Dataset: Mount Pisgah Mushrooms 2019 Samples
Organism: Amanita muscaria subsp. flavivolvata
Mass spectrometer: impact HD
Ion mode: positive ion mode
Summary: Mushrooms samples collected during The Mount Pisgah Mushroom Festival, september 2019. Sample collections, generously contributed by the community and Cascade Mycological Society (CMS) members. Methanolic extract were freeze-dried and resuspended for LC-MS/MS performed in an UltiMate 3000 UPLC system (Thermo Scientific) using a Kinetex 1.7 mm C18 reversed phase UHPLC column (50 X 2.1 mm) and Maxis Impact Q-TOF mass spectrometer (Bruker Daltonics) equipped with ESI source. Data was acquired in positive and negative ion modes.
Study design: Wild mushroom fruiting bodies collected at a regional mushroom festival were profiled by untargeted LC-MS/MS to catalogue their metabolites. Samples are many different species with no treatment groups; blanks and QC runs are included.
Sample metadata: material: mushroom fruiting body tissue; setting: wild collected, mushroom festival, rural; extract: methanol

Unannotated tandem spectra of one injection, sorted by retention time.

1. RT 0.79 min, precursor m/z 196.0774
strong (>30%): 107.020 121.002 149.011 151.015
medium (5-30%): 65.003 70.032 77.005 79.022 91.024 95.020 98.030 105.015 105.043 108.027 109.033 118.037 119.025 121.038 123.054 133.040 134.037 135.056 137.035 138.037 139.014 150.067 161.038 196.079

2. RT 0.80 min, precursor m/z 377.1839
strong (>30%): 216.105 293.138
medium (5-30%): 116.043 150.068 180.079 196.078 198.094 199.101 215.121 217.108 242.086 294.142 341.161 359.173

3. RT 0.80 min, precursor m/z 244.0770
strong (>30%): 84.013 99.014 149.995
medium (5-30%): 71.016 78.001 84.997 86.064 96.014 98.030 103.010 106.000 108.017 110.044 113.079 124.014 126.028 129.004 132.077 136.013 140.046 141.081 144.040 150.998 164.011 167.984 182.023 186.056 200.074

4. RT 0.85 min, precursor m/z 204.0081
strong (>30%): 118.038 143.048 144.056 146.036
medium (5-30%): 115.027 117.032 119.041 130.039 132.055 142.040 147.039 159.069 170.038 188.051
weak (<5%): 91.023

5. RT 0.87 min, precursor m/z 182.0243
strong (>30%): 78.002 96.015
medium (5-30%): 93.998 106.000 112.012 121.998 124.013 136.014 140.010 149.995
weak (<5%): 79.005

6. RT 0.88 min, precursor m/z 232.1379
strong (>30%): 84.997
medium (5-30%): 70.031 72.048 86.065 116.044 117.046 144.077

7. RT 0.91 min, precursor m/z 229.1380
strong (>30%): 70.032 72.048 86.065 116.043
medium (5-30%): 84.998 128.008 156.057 168.055
weak (<5%): 69.037 84.014 117.048 183.072

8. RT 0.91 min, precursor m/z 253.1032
strong (>30%): 120.054
medium (5-30%): 103.025 121.057 145.039 162.070 166.064 191.051 194.098

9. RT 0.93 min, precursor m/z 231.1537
strong (>30%): 70.031 72.048 86.065 116.043
medium (5-30%): 69.037 84.013 84.997 87.069 117.045 132.080
weak (<5%): 91.025 120.056 128.008 130.043 183.012 183.071

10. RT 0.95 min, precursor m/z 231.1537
strong (>30%): 72.047 86.065 116.043
medium (5-30%): 70.031 84.013 84.997 117.047
weak (<5%): 69.037 99.015 132.076

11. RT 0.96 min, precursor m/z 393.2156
strong (>30%): 146.036 188.050 230.122 309.169
medium (5-30%): 144.056 150.068 159.069 164.085 182.096 189.054 196.112 198.093 205.078 212.110 216.105 231.125 307.155 310.173 339.181 355.177 357.192
weak (<5%): 86.065 168.081 180.082 194.097 196.075 231.154 242.088

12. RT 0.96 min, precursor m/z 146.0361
strong (>30%): 91.024 115.028 117.030 118.038 143.049 144.056
medium (5-30%): 65.005 89.007 90.016 92.027 116.031 119.041 127.028 128.025

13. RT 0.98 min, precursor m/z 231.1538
strong (>30%): 70.032 72.047 86.065 116.043
medium (5-30%): 84.012 84.998 117.046
weak (<5%): 99.016 118.060

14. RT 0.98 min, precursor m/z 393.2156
strong (>30%): 188.050 230.122
medium (5-30%): 144.056 146.036 150.068 159.069 164.084 189.054 205.078 212.110 216.105 307.153 309.169 355.175 357.193
weak (<5%): 198.094 231.125

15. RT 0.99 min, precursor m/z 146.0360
strong (>30%): 91.024 117.030 118.038 143.048 144.056
medium (5-30%): 86.065 89.007 90.016 92.027 115.027 116.030 119.041 128.022 142.042

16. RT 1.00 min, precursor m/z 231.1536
strong (>30%): 70.031 86.065 116.043
medium (5-30%): 72.047 84.013 84.998 117.044
weak (<5%): 87.070

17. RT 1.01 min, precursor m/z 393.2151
strong (>30%): 188.051 230.122 309.169
medium (5-30%): 144.056 146.036 150.067 164.085 182.098 189.054 198.093 205.079 212.109 216.105 231.126 307.153 310.173 339.181 355.178 357.194
weak (<5%): 116.043 159.070 196.114

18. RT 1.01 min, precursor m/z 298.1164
strong (>30%): 103.010 160.074 298.116
medium (5-30%): 86.065 107.021 114.064 132.040 135.056 142.061 151.014 161.038 161.078 196.078 208.078 252.107
weak (<5%): 84.997 86.028 100.010 114.028 121.059 128.046 136.037

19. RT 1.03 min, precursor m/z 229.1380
strong (>30%): 86.066 116.043
medium (5-30%): 70.031 72.047 140.997
weak (<5%): 84.013

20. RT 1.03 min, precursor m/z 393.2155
strong (>30%): 188.050 230.122 309.169
medium (5-30%): 116.043 146.036 150.068 164.085 180.082 182.098 189.055 194.097 196.113 198.093 205.079 212.110 216.104 231.125 231.153 242.087 263.161 307.153 310.172 339.183 355.177 357.192
weak (<5%): 86.065 154.062 168.081

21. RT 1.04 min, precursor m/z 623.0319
strong (>30%): 540.004 623.031
medium (5-30%): 331.945 393.963 413.970 415.965 455.984 475.990 477.984 541.005 558.013
weak (<5%): 291.926 351.949 457.973 478.987

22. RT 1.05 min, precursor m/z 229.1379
strong (>30%): 86.065 116.043
medium (5-30%): 70.031
weak (<5%): 140.997 159.008

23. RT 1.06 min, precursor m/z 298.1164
strong (>30%): 136.037
medium (5-30%): 137.037 160.074 164.070 298.116
weak (<5%): 103.010 142.062

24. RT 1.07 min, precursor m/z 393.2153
strong (>30%): 230.122 309.169
medium (5-30%): 86.066 116.044 146.036 150.067 164.084 188.050 194.098 196.115 198.093 210.094 212.110 216.105 231.126 242.089 248.136 263.161 307.154 310.172 339.181 355.177 357.191 373.188
weak (<5%): 128.081 182.098 229.136 308.157

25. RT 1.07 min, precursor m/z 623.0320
strong (>30%): 477.984 540.004 623.031
medium (5-30%): 289.930 331.943 351.951 393.963 413.972 415.967 455.982 457.979 475.992 541.005 558.014
weak (<5%): 395.959

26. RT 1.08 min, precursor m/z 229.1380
strong (>30%): 70.032 86.065 116.043
weak (<5%): 140.997

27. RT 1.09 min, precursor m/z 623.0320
strong (>30%): 540.004 623.032
medium (5-30%): 331.943 351.951 393.966 413.971 415.967 455.981 457.981 475.991 477.985 541.005 558.015
weak (<5%): 289.932 290.914 478.981

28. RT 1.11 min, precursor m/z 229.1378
strong (>30%): 70.031 86.065 116.044
weak (<5%): 117.048

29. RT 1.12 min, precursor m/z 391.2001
strong (>30%): 230.122 307.153 309.169
medium (5-30%): 86.065 116.043 150.068 164.085 194.099 196.114 212.110 229.138 231.125 248.134 263.162 355.176 357.193 373.188
weak (<5%): 198.092 210.094 213.113 216.106 242.086 308.155 339.181

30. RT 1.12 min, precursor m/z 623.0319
strong (>30%): 540.004 623.032
medium (5-30%): 331.943 351.949 393.963 413.972 415.966 455.983 457.977 475.990 477.984 541.006 558.014
weak (<5%): 289.931 329.950
